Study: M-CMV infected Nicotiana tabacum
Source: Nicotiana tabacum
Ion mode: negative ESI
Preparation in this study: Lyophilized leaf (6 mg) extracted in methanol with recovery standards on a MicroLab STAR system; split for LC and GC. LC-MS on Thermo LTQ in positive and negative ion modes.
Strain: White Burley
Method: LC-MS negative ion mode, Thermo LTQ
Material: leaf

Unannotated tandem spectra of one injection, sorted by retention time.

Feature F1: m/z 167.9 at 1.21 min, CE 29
123.8:100 147.8:67

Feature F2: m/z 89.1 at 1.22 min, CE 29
58.9:1 70.9:1 88.7:100

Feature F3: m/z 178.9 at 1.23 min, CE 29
88.8:6 118.9:7 134.7:100 135.9:5 142.9:9 160.9:19 162.9:28

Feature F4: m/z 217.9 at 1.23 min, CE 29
120.8:100

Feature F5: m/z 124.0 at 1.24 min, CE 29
61.7:100 79.1:15 79.7:67 104.7:4 123.9:10

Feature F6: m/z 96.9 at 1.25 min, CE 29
52.7:3 96.7:100

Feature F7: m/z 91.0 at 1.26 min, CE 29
90.8:100

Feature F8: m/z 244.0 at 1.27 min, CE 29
95.6:45 117.9:64 162.0:8 164.0:54 165.0:6 181.8:5 197.9:12 225.8:100 226.9:11

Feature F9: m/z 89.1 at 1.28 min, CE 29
75.9:1 88.8:100

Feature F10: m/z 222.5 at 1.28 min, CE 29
135.9:9 177.9:45 178.8:100 200.1:8 204.0:6 204.9:10 209.1:8 222.9:13

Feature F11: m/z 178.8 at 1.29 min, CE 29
134.7:100 142.9:7 160.8:16

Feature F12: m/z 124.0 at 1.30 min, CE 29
61.6:100 79.2:25 79.8:56 123.8:15

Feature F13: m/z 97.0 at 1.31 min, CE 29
52.7:3 96.8:100

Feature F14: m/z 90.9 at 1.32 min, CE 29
71.9:1 73.0:1 89.1:1 90.7:100

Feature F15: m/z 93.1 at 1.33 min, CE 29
72.1:1 92.8:100

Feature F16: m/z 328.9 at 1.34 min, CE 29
284.2:8 285.1:100

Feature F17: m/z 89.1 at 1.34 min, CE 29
58.9:1 74.9:1 88.8:100

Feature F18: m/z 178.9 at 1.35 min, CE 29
88.8:4 118.8:6 134.7:100 142.9:9 160.9:24

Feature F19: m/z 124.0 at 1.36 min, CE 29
61.8:100 79.5:83 104.8:5 123.9:11

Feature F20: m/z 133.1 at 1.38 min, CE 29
132.9:100

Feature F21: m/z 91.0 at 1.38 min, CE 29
71.9:1 90.7:100

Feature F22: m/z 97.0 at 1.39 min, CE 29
52.7:3 96.7:100

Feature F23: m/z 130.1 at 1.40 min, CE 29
70.9:1 82.9:1 84.0:1 84.9:1 87.0:1 98.0:1 101.0:1 102.0:1 102.9:1 110.9:1 111.9:1 113.0:1 129.8:100

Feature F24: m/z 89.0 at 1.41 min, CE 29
87.7:13 88.7:100

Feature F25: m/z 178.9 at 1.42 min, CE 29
88.8:7 119.0:5 133.0:81 134.8:100 142.9:10 160.9:21

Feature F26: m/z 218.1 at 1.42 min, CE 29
87.7:100 146.0:7

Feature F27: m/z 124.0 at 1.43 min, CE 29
61.6:100 79.2:26 79.8:59 123.9:15

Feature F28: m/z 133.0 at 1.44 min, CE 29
115.0:1 132.9:100

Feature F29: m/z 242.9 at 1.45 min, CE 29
96.7:7 163.0:89 170.9:100

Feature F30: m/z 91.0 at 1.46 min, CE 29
88.9:1 90.7:100

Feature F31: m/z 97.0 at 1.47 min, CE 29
52.7:2 96.7:100

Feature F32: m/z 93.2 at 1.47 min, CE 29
73.9:1 92.8:100

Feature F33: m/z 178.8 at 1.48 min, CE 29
88.8:7 118.8:6 132.9:46 134.7:100 142.8:11 160.8:26

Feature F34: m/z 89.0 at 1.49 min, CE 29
87.7:13 88.7:100

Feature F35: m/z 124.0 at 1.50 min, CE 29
61.8:100 79.6:90 104.5:8 124.0:16

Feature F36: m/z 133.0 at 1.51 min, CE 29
114.7:1 132.9:100

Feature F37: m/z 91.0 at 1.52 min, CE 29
90.0:9 90.8:100

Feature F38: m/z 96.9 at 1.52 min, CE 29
52.7:3 96.6:100

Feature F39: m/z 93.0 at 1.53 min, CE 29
92.7:100

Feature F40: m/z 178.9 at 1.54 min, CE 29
88.8:7 106.7:4 118.7:12 132.9:45 134.2:16 135.0:100 142.9:15 148.3:5 160.8:40
